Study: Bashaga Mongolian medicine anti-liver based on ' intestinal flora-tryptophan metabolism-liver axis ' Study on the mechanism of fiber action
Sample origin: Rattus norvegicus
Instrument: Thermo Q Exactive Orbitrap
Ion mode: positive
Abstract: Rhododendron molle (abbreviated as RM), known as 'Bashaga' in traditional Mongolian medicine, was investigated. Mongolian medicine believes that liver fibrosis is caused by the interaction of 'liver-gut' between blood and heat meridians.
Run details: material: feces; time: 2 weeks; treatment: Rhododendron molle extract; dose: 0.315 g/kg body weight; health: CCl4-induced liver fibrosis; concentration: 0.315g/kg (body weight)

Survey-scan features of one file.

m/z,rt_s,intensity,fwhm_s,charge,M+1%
149.0962,548,7.0e5,37,-,-
735.4500,548,6.9e5,9,-,-
139.1118,548,6.5e5,9,-,-
679.4747,548,6.0e5,19,-,-
319.2247,548,5.4e5,26,-,-
303.2316,548,3.8e5,11,-,-
267.2677,548,3.7e5,13,-,-
487.3397,548,3.4e5,13,-,-
251.2003,548,2.6e5,26,-,-
790.5145,548,2.4e5,20,2,83
479.2765,548,2.4e5,13,-,-
226.0120,548,2.2e5,65,-,-
234.1932,548,2.0e5,15,-,-
323.2730,550,1.8e6,9,-,-
249.1847,550,1.2e6,9,-,-
205.1587,550,1.0e6,9,-,-
515.2779,550,9.9e5,9,-,-
263.2005,550,8.7e5,9,-,-
201.1637,550,7.9e5,11,-,-
215.1793,550,7.9e5,22,-,-
245.2261,550,6.6e5,11,-,-
245.1898,550,6.6e5,9,-,-
193.1588,550,6.2e5,11,-,-
195.1381,550,6.2e5,9,-,-
228.2321,550,6.0e5,11,-,-
223.1692,550,5.3e5,11,-,-
503.3343,550,5.2e5,17,-,-
109.1016,550,5.0e5,54,-,-
464.3458,550,4.8e5,6,-,-
261.2212,550,4.7e5,28,-,-
647.4490,550,4.5e5,26,-,-
221.1899,550,3.5e5,13,-,-
231.2108,550,3.3e5,15,-,-
231.1742,550,3.1e5,11,-,-
529.3511,550,3.0e5,15,-,-
237.1847,550,3.0e5,9,-,-
491.3729,550,2.5e5,59,-,-
661.4624,550,2.4e5,17,-,-
141.9587,550,1.9e5,52,-,-
423.3255,552,2.5e6,9,1,33
285.2422,552,2.1e6,9,-,-
409.3824,552,7.9e5,69,-,-
413.3045,552,6.8e5,11,-,-
406.2947,552,6.1e5,6,-,-
453.2971,552,6.1e5,11,-,-
419.3517,552,5.0e5,19,-,-
389.3046,552,2.9e5,13,-,-
306.2789,552,2.6e5,19,-,-
301.2522,552,2.5e5,13,-,-
746.4890,552,2.1e5,24,-,-
189.1272,552,2.0e5,28,-,-
445.2582,554,2.1e6,9,-,-
329.2684,554,5.9e5,15,-,-
447.3466,554,3.8e5,17,-,-
353.2668,556,2.2e6,9,1,19
293.2108,556,8.8e5,13,-,-
454.3735,556,8.6e5,9,-,-
397.3100,556,7.4e5,15,1,32
504.3054,556,5.9e5,9,-,-
325.2371,556,5.6e5,11,-,-
471.3451,556,4.7e5,24,-,-
349.2733,556,4.1e5,15,-,-
459.3299,556,3.2e5,9,-,-
570.5452,556,2.9e5,67,-,-
151.0753,556,2.3e5,22,-,-
191.1065,556,2.1e5,17,-,-
467.3125,558,2.2e6,11,1,32
213.1848,558,2.1e6,9,-,-
427.3206,558,2.0e6,9,1,23
227.2004,558,2.0e6,9,-,-
199.1693,558,2.0e6,9,-,-
455.3132,558,1.9e6,15,1,32
185.1536,558,1.9e6,9,-,-
396.2192,558,1.8e6,9,-,-
163.1481,558,1.8e6,11,1,12
450.3574,558,1.7e6,13,1,29
135.1169,558,1.7e6,22,-,-
167.1430,558,1.7e6,11,-,-
153.1274,558,1.7e6,9,-,-
195.1744,558,1.7e6,9,-,-
181.1587,558,1.7e6,9,-,-
209.1899,558,1.6e6,9,-,-
191.1793,558,1.6e6,26,1,17
345.2372,558,1.5e6,6,-,-
171.1380,558,1.4e6,9,-,-
157.1224,558,1.2e6,11,-,-
396.2040,558,1.2e6,6,-,-
139.1118,558,1.1e6,11,-,-
143.1067,558,9.1e5,11,-,-
305.2684,558,8.5e5,9,-,-
121.1014,558,8.5e5,26,-,-
307.2265,558,8.1e5,9,-,-
223.2055,558,7.9e5,9,-,-
481.2922,558,7.8e5,9,-,-
541.3344,558,7.4e5,13,1,31
241.2160,558,7.3e5,11,-,-
125.0963,558,7.1e5,17,-,-
129.0911,558,7.0e5,13,-,-
498.1449,558,6.2e5,6,-,-
415.3028,558,5.7e5,9,-,-
347.2188,558,5.4e5,6,-,-
515.3710,558,5.4e5,13,-,-
600.4311,558,5.2e5,11,-,-
123.1170,558,4.5e5,28,-,-
357.2995,558,4.4e5,15,-,-
291.2317,558,3.9e5,37,-,-
165.1638,558,3.6e5,11,-,-
372.2893,558,3.5e5,11,-,-
115.0756,558,3.5e5,19,-,-
151.1481,558,3.4e5,22,-,-
137.1325,558,3.3e5,28,-,-
433.2924,558,2.6e5,19,-,-
111.0807,558,2.6e5,19,-,-
433.3312,558,2.5e5,19,-,-
409.3099,558,2.1e5,24,-,-
697.5213,561,1.8e6,6,1,38
349.2946,561,9.0e5,9,-,-
436.3391,561,8.0e5,9,-,-
492.3769,561,6.5e5,11,-,-
371.2765,561,5.4e5,9,-,-
327.2507,561,5.0e5,11,-,-
366.3214,561,4.3e5,9,-,-
429.3734,561,4.1e5,30,-,-
107.0859,561,3.0e5,28,-,-
405.3512,563,1.5e6,9,1,31
556.4053,563,1.1e6,11,-,-
405.2991,563,9.6e5,15,-,-
458.3313,563,5.0e5,13,-,-
484.4722,563,4.3e5,15,-,-
437.3412,563,3.9e5,35,-,-
381.3148,563,3.8e5,24,-,-
365.3195,563,3.7e5,11,-,-
486.3639,563,3.4e5,9,-,-
247.2056,563,3.4e5,19,-,-
417.2995,563,3.1e5,9,-,-
485.3238,563,2.0e5,19,-,-
245.1898,565,1.6e6,11,-,-
189.1638,565,1.4e6,13,-,-
203.1429,565,1.3e6,11,-,-
385.3098,565,1.3e6,9,-,-
219.1743,565,1.2e6,11,1,11
203.1795,565,1.2e6,13,-,-
175.1482,565,1.1e6,9,-,-
313.2521,565,1.0e6,9,-,-
217.1951,565,9.3e5,13,-,-
231.1743,565,9.0e5,9,-,-
259.2054,565,8.4e5,11,-,-
375.2890,565,8.1e5,11,-,-
133.1013,565,7.5e5,11,-,-
457.2925,565,6.0e5,9,-,-
327.2680,565,6.0e5,15,-,-
161.1324,565,6.0e5,13,-,-
531.3656,565,5.8e5,17,-,-
193.1587,565,5.6e5,13,-,-
207.1744,565,5.5e5,13,-,-
159.1169,565,5.4e5,11,-,-
147.1168,565,5.3e5,13,-,-
339.2677,565,5.2e5,6,-,-
551.3947,565,4.7e5,9,-,-
465.2973,565,3.7e5,22,-,-
217.1587,565,3.3e5,24,-,-
515.3345,565,3.2e5,32,-,-
229.1949,565,3.2e5,28,-,-
191.1431,565,3.0e5,39,-,-
586.4173,565,2.9e5,11,-,-
110.5221,565,2.8e5,148,-,-
453.3343,565,2.7e5,7,-,-
241.1949,565,2.6e5,11,-,-
449.3349,567,1.4e6,13,-,-
512.3791,567,1.3e6,11,1,29
607.4537,567,1.2e6,9,-,-
545.3393,567,1.2e6,13,-,-
331.2627,567,9.2e5,9,-,-
693.4903,567,3.3e5,28,-,-
345.2792,567,3.3e5,15,-,-
273.2209,567,2.4e5,19,-,-
174.9568,567,2.4e5,65,-,-
468.3796,569,1.7e6,11,1,26
393.3140,569,1.7e6,41,1,22
295.2630,569,1.1e6,17,1,21
371.3264,569,1.0e6,9,-,-
529.3817,569,8.6e5,9,-,-
437.3030,569,7.5e5,9,-,-
412.2578,569,6.7e5,6,-,-
405.3151,569,4.4e5,11,-,-
847.5485,569,3.2e5,24,2,127
759.4961,569,3.1e5,26,-,-
413.3776,569,2.6e5,17,-,-
891.5735,569,2.4e5,24,-,-
391.2837,569,2.4e5,9,-,-
416.3237,569,2.4e5,15,-,-
468.3530,571,1.9e6,11,-,-
241.2524,571,1.9e6,7,-,-
507.3686,571,1.2e6,11,2,54
354.3185,571,8.2e5,11,-,-
389.2681,571,6.0e5,9,-,-
470.3957,571,4.1e5,15,-,-
224.0560,571,3.5e5,13,-,-
510.4878,571,3.3e5,9,-,-
804.0240,571,3.1e5,24,-,-
